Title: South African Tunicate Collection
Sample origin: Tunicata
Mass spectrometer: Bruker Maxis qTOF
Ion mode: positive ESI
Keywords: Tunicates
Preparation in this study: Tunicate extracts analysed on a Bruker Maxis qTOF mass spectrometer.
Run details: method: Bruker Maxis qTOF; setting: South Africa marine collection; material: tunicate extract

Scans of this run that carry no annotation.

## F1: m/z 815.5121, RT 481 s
104.106 : 5, 147.081 : 6, 184.072 : 8, 291.227 : 4, 321.244 : 6, 368.310 : 4, 563.510 : 4, 782.384 : 4, 794.536 : 4, 813.653 : 4, 815.512 : 100

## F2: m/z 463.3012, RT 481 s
111.043 : 7, 125.026 : 7, 142.060 : 9, 156.075 : 6, 183.200 : 7, 186.086 : 9, 199.098 : 9, 209.188 : 12, 210.196 : 6, 225.190 : 7, 232.173 : 10, 235.167 : 5, 249.188 : 5, 251.206 : 5, 253.210 : 6, 255.173 : 6, 256.169 : 5, 257.113 : 7, 283.168 : 7, 301.138 : 5, 370.241 : 7, 378.162 : 7, 379.189 : 7, 419.178 : 7, 425.318 : 7, 437.271 : 7, 443.319 : 9, 446.312 : 5, 456.300 : 7, 461.273 : 8, 463.303 : 100

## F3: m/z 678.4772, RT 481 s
121.065 : 13, 133.085 : 30, 134.093 : 17, 147.079 : 24, 177.113 : 13, 184.075 : 21, 187.151 : 15, 247.207 : 26, 258.131 : 15, 274.141 : 14, 299.187 : 15, 317.237 : 11, 323.111 : 16, 337.099 : 25, 365.136 : 37, 365.205 : 11, 366.143 : 11, 367.190 : 12, 386.230 : 15, 401.238 : 15, 419.189 : 11, 487.238 : 16, 597.318 : 12, 649.009 : 17, 661.456 : 31, 662.458 : 21, 663.454 : 11, 678.473 : 100

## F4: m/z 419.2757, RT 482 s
97.063 : 4, 97.099 : 4, 113.100 : 5, 155.068 : 4, 156.944 : 3, 209.118 : 4, 209.155 : 4, 209.191 : 100, 210.195 : 23, 211.174 : 5, 211.197 : 3, 218.111 : 4, 227.202 : 4, 255.158 : 4, 288.216 : 4, 293.129 : 4, 310.212 : 4, 333.163 : 4, 372.291 : 4, 398.234 : 4, 402.327 : 5, 405.222 : 4, 417.263 : 5, 419.276 : 58

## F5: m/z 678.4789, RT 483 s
133.085 : 7, 177.114 : 7, 209.190 : 8, 232.028 : 10, 238.123 : 10, 247.207 : 20, 271.153 : 10, 279.232 : 7, 292.236 : 7, 305.911 : 10, 337.103 : 12, 355.225 : 7, 361.274 : 9, 363.051 : 10, 364.238 : 10, 365.133 : 21, 366.140 : 13, 373.236 : 7, 375.254 : 10, 419.182 : 7, 422.167 : 7, 658.445 : 6, 661.457 : 18, 662.461 : 9, 675.346 : 8, 678.473 : 100

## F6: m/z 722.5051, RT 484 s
133.100 : 11, 178.127 : 11, 184.073 : 50, 219.179 : 16, 247.203 : 23, 248.213 : 12, 291.233 : 17, 317.169 : 7, 333.201 : 8, 337.101 : 8, 353.213 : 9, 359.257 : 7, 395.210 : 8, 409.297 : 8, 410.288 : 8, 419.187 : 7, 665.408 : 8, 668.348 : 10, 705.466 : 10, 720.602 : 10, 722.505 : 100

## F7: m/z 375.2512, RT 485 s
167.073 : 7, 219.061 : 4, 227.175 : 5, 273.144 : 5, 304.261 : 4, 317.165 : 4, 331.144 : 5, 332.223 : 7, 341.766 : 6, 355.182 : 9, 357.247 : 7, 372.719 : 5, 373.228 : 10, 373.280 : 8, 375.252 : 100

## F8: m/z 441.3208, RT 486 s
121.065 : 5, 133.087 : 4, 165.091 : 3, 184.074 : 4, 209.188 : 7, 231.125 : 4, 231.172 : 100, 232.175 : 19, 233.193 : 4, 235.093 : 4, 235.167 : 3, 235.206 : 3, 247.199 : 4, 249.181 : 10, 250.187 : 3, 315.181 : 15, 333.162 : 3, 425.240 : 3, 441.318 : 6

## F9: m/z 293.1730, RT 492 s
95.054 : 4, 107.050 : 4, 111.079 : 4, 112.074 : 6, 121.101 : 5, 122.099 : 3, 126.090 : 3, 133.099 : 5, 134.093 : 5, 135.116 : 4, 136.113 : 3, 155.054 : 4, 161.097 : 4, 161.132 : 4, 162.126 : 4, 163.112 : 3, 166.127 : 3, 167.145 : 4, 168.139 : 6, 177.165 : 3, 179.106 : 4, 181.048 : 5, 191.118 : 4, 209.029 : 4, 220.202 : 4, 228.906 : 4, 238.224 : 8, 252.231 : 4, 263.276 : 3, 268.119 : 4, 277.214 : 5, 280.689 : 4, 290.188 : 4, 291.193 : 5, 291.230 : 7, 293.173 : 100

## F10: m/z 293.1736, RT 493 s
63.005 : 4, 97.048 : 4, 97.085 : 4, 103.009 : 4, 108.078 : 3, 112.076 : 5, 122.094 : 4, 149.101 : 4, 154.048 : 4, 155.106 : 4, 164.150 : 3, 165.054 : 7, 168.183 : 4, 177.847 : 3, 179.078 : 4, 181.047 : 3, 195.122 : 5, 204.116 : 4, 210.196 : 4, 224.205 : 3, 232.177 : 5, 233.187 : 6, 234.225 : 4, 237.156 : 3, 237.184 : 3, 238.218 : 8, 251.197 : 3, 253.095 : 4, 255.169 : 5, 256.196 : 4, 266.217 : 4, 277.255 : 6, 291.189 : 5, 291.228 : 6, 291.266 : 4, 293.173 : 100

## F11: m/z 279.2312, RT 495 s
121.030 : 5, 123.116 : 7, 125.096 : 9, 135.120 : 5, 136.091 : 5, 144.048 : 6, 149.024 : 100, 150.025 : 13, 151.106 : 8, 153.124 : 4, 164.142 : 6, 165.139 : 4, 178.160 : 5, 185.152 : 5, 186.149 : 6, 190.092 : 7, 203.110 : 6, 205.085 : 11, 209.188 : 6, 223.205 : 46, 245.225 : 6, 261.184 : 8, 261.221 : 18, 263.239 : 7, 264.246 : 5, 277.136 : 7, 277.212 : 25, 277.253 : 18, 279.229 : 24

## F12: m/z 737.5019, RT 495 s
168.082 : 6, 184.071 : 10, 210.121 : 7, 261.221 : 7, 302.291 : 7, 323.265 : 4, 327.294 : 5, 337.110 : 8, 363.157 : 5, 452.284 : 5, 481.358 : 4, 693.356 : 5, 733.547 : 10, 734.571 : 5, 735.457 : 6, 735.591 : 4, 737.500 : 100

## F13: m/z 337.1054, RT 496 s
95.084 : 4, 153.096 : 7, 205.134 : 6, 217.126 : 5, 221.218 : 4, 223.195 : 3, 242.217 : 4, 245.235 : 4, 275.228 : 3, 293.178 : 3, 299.160 : 3, 303.272 : 4, 319.260 : 3, 321.284 : 4, 335.122 : 3, 335.183 : 14, 335.260 : 6, 335.300 : 6, 335.342 : 3, 337.104 : 100

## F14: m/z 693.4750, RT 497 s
184.074 : 15, 206.055 : 5, 337.110 : 8, 345.234 : 8, 367.178 : 6, 379.287 : 4, 395.237 : 4, 399.213 : 4, 405.224 : 4, 409.239 : 4, 411.205 : 4, 504.840 : 5, 548.928 : 5, 689.527 : 4, 690.411 : 4, 690.540 : 4, 693.478 : 100

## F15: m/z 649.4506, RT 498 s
170.040 : 6, 184.075 : 12, 223.203 : 7, 305.239 : 4, 314.381 : 5, 333.162 : 5, 337.099 : 10, 341.268 : 4, 346.254 : 4, 349.278 : 3, 361.225 : 3, 361.275 : 3, 371.247 : 7, 374.233 : 4, 376.250 : 3, 386.335 : 5, 388.296 : 5, 423.299 : 5, 427.222 : 3, 505.054 : 5, 535.826 : 5, 573.375 : 4, 600.342 : 3, 629.493 : 4, 646.418 : 3, 647.449 : 5, 649.450 : 100

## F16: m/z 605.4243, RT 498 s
133.083 : 4, 149.058 : 6, 184.076 : 14, 223.204 : 6, 284.263 : 4, 299.150 : 4, 303.241 : 6, 305.229 : 4, 307.151 : 6, 307.227 : 8, 309.242 : 5, 323.254 : 5, 324.248 : 4, 327.251 : 5, 329.190 : 6, 333.163 : 13, 334.158 : 6, 337.111 : 11, 339.104 : 5, 339.224 : 4, 339.290 : 8, 355.195 : 5, 366.207 : 7, 373.986 : 8, 381.197 : 5, 384.192 : 10, 385.177 : 4, 396.162 : 9, 401.219 : 4, 408.159 : 5, 511.322 : 7, 587.421 : 8, 603.389 : 5, 605.425 : 100

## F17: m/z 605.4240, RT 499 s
117.097 : 3, 125.001 : 4, 180.930 : 3, 184.073 : 13, 214.138 : 3, 223.213 : 4, 254.144 : 2, 260.190 : 2, 294.189 : 3, 297.243 : 3, 306.222 : 3, 307.184 : 2, 307.268 : 5, 308.680 : 3, 309.208 : 3, 309.269 : 4, 311.256 : 5, 316.260 : 2, 317.215 : 3, 321.239 : 5, 323.254 : 8, 325.178 : 5, 327.234 : 2, 331.173 : 3, 331.246 : 3, 333.165 : 5, 337.109 : 3, 343.209 : 3, 349.180 : 3, 365.133 : 2, 405.307 : 3, 421.211 : 3, 425.171 : 3, 451.855 : 3, 453.254 : 3, 605.424 : 100

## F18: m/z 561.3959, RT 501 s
145.117 : 3, 166.061 : 3, 184.074 : 6, 223.211 : 3, 263.191 : 2, 274.203 : 4, 297.241 : 5, 298.239 : 2, 301.132 : 2, 309.236 : 4, 309.281 : 8, 311.254 : 2, 313.145 : 3, 322.263 : 4, 323.261 : 2, 333.165 : 3, 337.106 : 7, 337.235 : 2, 338.105 : 3, 338.293 : 4, 403.227 : 2, 463.249 : 3, 531.273 : 4, 561.398 : 100

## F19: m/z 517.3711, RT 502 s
109.106 : 3, 178.077 : 3, 209.198 : 3, 223.209 : 16, 225.173 : 3, 237.186 : 5, 246.257 : 3, 261.115 : 3, 292.259 : 12, 293.214 : 4, 293.245 : 11, 294.207 : 3, 294.250 : 8, 294.277 : 5, 295.220 : 4, 297.151 : 3, 297.200 : 3, 297.241 : 85, 297.694 : 3, 298.242 : 16, 299.199 : 5, 309.201 : 3, 362.961 : 3, 386.328 : 3, 409.317 : 3, 419.344 : 3, 421.230 : 4, 499.368 : 3, 509.354 : 3, 517.370 : 100

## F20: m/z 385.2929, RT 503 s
116.075 : 9, 119.088 : 7, 135.079 : 9, 141.028 : 8, 158.095 : 8, 165.085 : 8, 181.051 : 8, 199.061 : 5, 215.143 : 8, 223.209 : 10, 255.110 : 5, 268.197 : 7, 273.186 : 5, 287.143 : 7, 303.202 : 6, 324.319 : 8, 350.178 : 7, 362.236 : 7, 362.783 : 6, 363.300 : 8, 371.276 : 7, 372.293 : 7, 375.776 : 8, 376.233 : 6, 383.221 : 6, 385.292 : 100

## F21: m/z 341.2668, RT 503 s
111.044 : 4, 122.058 : 3, 163.075 : 9, 164.123 : 4, 223.212 : 4, 238.191 : 4, 308.262 : 2, 316.194 : 3, 321.283 : 5, 322.291 : 3, 339.109 : 3, 339.177 : 5, 339.225 : 6, 341.266 : 100

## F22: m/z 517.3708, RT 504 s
197.085 : 3, 223.209 : 14, 235.201 : 4, 247.222 : 3, 292.264 : 4, 293.171 : 3, 293.244 : 8, 294.280 : 7, 295.220 : 3, 297.241 : 100, 298.243 : 16, 299.242 : 5, 399.247 : 3, 487.225 : 4, 517.371 : 31

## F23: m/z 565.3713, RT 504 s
133.087 : 8, 156.073 : 8, 184.079 : 9, 221.008 : 8, 223.205 : 10, 235.214 : 9, 270.279 : 10, 275.083 : 7, 293.122 : 12, 293.240 : 6, 297.181 : 10, 297.241 : 43, 298.246 : 14, 299.203 : 8, 309.289 : 9, 310.216 : 8, 310.286 : 12, 313.207 : 9, 337.125 : 8, 340.179 : 5, 340.354 : 5, 341.255 : 11, 345.209 : 7, 345.244 : 8, 354.289 : 5, 357.212 : 5, 366.135 : 8, 451.301 : 8, 455.336 : 7, 457.396 : 7, 464.378 : 8, 547.338 : 6, 562.396 : 9, 563.313 : 7, 563.858 : 9, 565.369 : 100

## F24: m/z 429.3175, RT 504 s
66.014 : 5, 139.995 : 4, 153.131 : 4, 184.069 : 3, 189.055 : 4, 201.062 : 3, 209.072 : 4, 209.118 : 10, 209.192 : 23, 211.171 : 4, 217.115 : 4, 222.130 : 4, 223.207 : 31, 224.214 : 3, 236.148 : 4, 278.246 : 5, 297.244 : 3, 298.252 : 4, 316.231 : 4, 369.235 : 4, 407.780 : 4, 408.194 : 5, 409.304 : 4, 427.231 : 6, 427.315 : 4, 429.319 : 100

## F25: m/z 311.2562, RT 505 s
149.061 : 5, 153.057 : 11, 155.069 : 7, 163.113 : 6, 191.108 : 12, 209.119 : 24, 223.200 : 22, 228.034 : 8, 237.113 : 26, 237.220 : 7, 255.123 : 20, 257.194 : 6, 263.235 : 6, 269.288 : 5, 291.262 : 6, 292.278 : 7, 293.174 : 9, 294.135 : 7, 295.170 : 12, 309.206 : 29, 309.276 : 11, 311.255 : 100

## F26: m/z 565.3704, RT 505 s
109.107 : 7, 156.073 : 7, 184.073 : 9, 186.085 : 6, 223.206 : 10, 255.171 : 11, 282.279 : 5, 283.173 : 7, 291.179 : 6, 291.228 : 6, 294.273 : 8, 295.274 : 5, 297.236 : 13, 298.249 : 8, 300.240 : 5, 305.246 : 10, 309.274 : 6, 311.258 : 10, 313.186 : 9, 333.170 : 7, 345.166 : 5, 345.237 : 8, 346.284 : 7, 349.178 : 5, 364.289 : 7, 385.280 : 7, 420.708 : 7, 421.206 : 8, 465.241 : 5, 480.315 : 5, 562.342 : 6, 562.434 : 8, 563.261 : 6, 563.860 : 8, 565.368 : 100

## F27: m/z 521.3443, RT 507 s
104.106 : 5, 111.116 : 3, 142.062 : 3, 184.074 : 8, 185.078 : 4, 223.205 : 7, 231.177 : 3, 235.165 : 5, 235.206 : 5, 239.194 : 5, 284.203 : 3, 296.917 : 4, 297.240 : 100, 298.244 : 19, 299.201 : 5, 299.246 : 5, 301.138 : 4, 301.174 : 5, 309.735 : 3, 311.261 : 4, 341.269 : 4, 365.712 : 4, 483.342 : 4, 518.301 : 4, 519.332 : 4, 521.344 : 52

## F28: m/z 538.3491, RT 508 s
66.911 : 8, 98.984 : 7, 106.048 : 19, 107.052 : 7, 155.009 : 13, 173.019 : 11, 184.076 : 8, 186.017 : 8, 239.213 : 9, 261.110 : 13, 264.203 : 5, 265.141 : 8, 279.237 : 5, 297.240 : 100, 298.240 : 33, 301.142 : 6, 307.219 : 6, 316.165 : 7, 333.247 : 9, 353.339 : 6, 355.318 : 9, 434.308 : 7, 443.954 : 8, 444.118 : 8, 451.318 : 21, 452.319 : 15, 453.329 : 9, 519.279 : 9, 520.339 : 11, 536.411 : 8, 538.348 : 15

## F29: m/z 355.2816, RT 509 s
109.098 : 7, 137.116 : 9, 159.120 : 7, 164.105 : 8, 182.120 : 8, 200.130 : 15, 245.109 : 8, 267.140 : 7, 274.210 : 8, 312.205 : 8, 313.293 : 6, 331.305 : 11, 332.294 : 5, 335.257 : 8, 341.287 : 5, 349.325 : 6, 353.148 : 7, 353.200 : 10, 353.242 : 20, 355.283 : 100

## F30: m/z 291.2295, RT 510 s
95.089 : 25, 97.070 : 33, 107.070 : 52, 107.086 : 53, 108.081 : 29, 121.108 : 31, 124.074 : 25, 126.090 : 60, 136.109 : 32, 153.127 : 26, 159.123 : 22, 227.114 : 36, 237.112 : 28, 247.197 : 21, 249.185 : 29, 250.192 : 20, 259.172 : 25, 260.261 : 32, 262.257 : 24, 268.186 : 27, 275.198 : 25, 275.234 : 20, 276.266 : 35, 277.223 : 27, 289.180 : 40, 289.212 : 56, 291.231 : 100

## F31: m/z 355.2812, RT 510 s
183.124 : 4, 200.125 : 3, 295.274 : 3, 304.095 : 5, 313.290 : 5, 327.167 : 5, 331.302 : 11, 336.330 : 4, 353.162 : 6, 353.204 : 3, 353.258 : 6, 353.307 : 5, 355.282 : 100

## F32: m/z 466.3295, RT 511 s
223.201 : 8, 231.169 : 11, 243.181 : 6, 245.187 : 100, 246.188 : 10, 251.121 : 9, 261.182 : 6, 263.194 : 10, 294.317 : 11, 364.724 : 8, 433.325 : 6, 451.250 : 6, 457.797 : 8, 466.327 : 31

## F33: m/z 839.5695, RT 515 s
184.074 : 23, 185.075 : 7, 399.207 : 6, 402.772 : 8, 442.224 : 5, 498.288 : 8, 532.360 : 9, 584.306 : 8, 692.958 : 8, 835.615 : 8, 836.602 : 7, 836.673 : 6, 837.677 : 9, 839.573 : 100

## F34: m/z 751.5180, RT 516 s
138.061 : 6, 163.125 : 8, 184.072 : 41, 223.210 : 7, 271.169 : 8, 283.010 : 12, 311.256 : 8, 333.170 : 5, 337.106 : 6, 366.154 : 8, 399.208 : 9, 400.228 : 5, 437.191 : 7, 457.312 : 7, 462.289 : 14, 463.249 : 5, 463.287 : 6, 463.334 : 6, 465.263 : 5, 465.300 : 9, 467.343 : 5, 469.324 : 7, 532.354 : 6, 747.552 : 10, 749.544 : 5, 751.517 : 100

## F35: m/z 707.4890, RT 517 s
97.101 : 9, 137.050 : 8, 165.194 : 9, 184.073 : 21, 227.129 : 8, 237.112 : 8, 287.122 : 7, 299.163 : 9, 311.271 : 23, 317.659 : 6, 337.102 : 7, 407.219 : 7, 419.218 : 6, 420.309 : 8, 421.232 : 11, 598.296 : 8, 642.495 : 8, 662.416 : 6, 695.824 : 8, 705.348 : 6, 705.444 : 8, 707.489 : 100

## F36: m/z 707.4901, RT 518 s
119.116 : 7, 125.000 : 6, 184.072 : 26, 237.112 : 5, 311.251 : 5, 333.163 : 7, 337.102 : 5, 341.262 : 9, 349.171 : 5, 356.287 : 6, 395.230 : 6, 413.263 : 4, 414.303 : 4, 419.836 : 7, 421.238 : 6, 427.283 : 7, 598.861 : 6, 707.491 : 100

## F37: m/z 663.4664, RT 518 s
98.097 : 8, 133.083 : 7, 184.072 : 17, 204.090 : 8, 245.186 : 6, 311.255 : 21, 312.257 : 8, 333.173 : 10, 337.101 : 9, 343.234 : 7, 355.282 : 5, 361.267 : 6, 365.206 : 8, 371.320 : 5, 374.226 : 5, 377.238 : 7, 381.222 : 6, 457.308 : 7, 550.513 : 7, 576.276 : 7, 643.507 : 6, 644.513 : 8, 663.464 : 100

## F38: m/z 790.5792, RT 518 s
129.052 : 8, 150.070 : 6, 168.077 : 28, 184.073 : 100, 185.074 : 5, 193.154 : 5, 204.079 : 7, 288.165 : 7, 513.322 : 6, 574.471 : 5, 584.463 : 7, 610.473 : 5, 736.540 : 8, 772.563 : 9, 773.558 : 7

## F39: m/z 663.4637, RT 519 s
117.088 : 5, 184.074 : 12, 219.184 : 5, 311.253 : 14, 312.258 : 3, 355.284 : 5, 365.142 : 5, 373.232 : 3, 373.265 : 4, 375.285 : 3, 377.224 : 3, 388.250 : 6, 406.275 : 5, 464.801 : 4, 661.418 : 5, 663.466 : 100

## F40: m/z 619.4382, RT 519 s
184.071 : 11, 311.256 : 25, 312.262 : 9, 323.149 : 6, 329.228 : 8, 330.250 : 7, 333.162 : 7, 333.200 : 5, 333.229 : 6, 334.162 : 5, 337.105 : 15, 339.223 : 4, 355.276 : 6, 359.241 : 7, 363.289 : 6, 378.219 : 4, 481.389 : 5, 484.331 : 7, 619.439 : 100
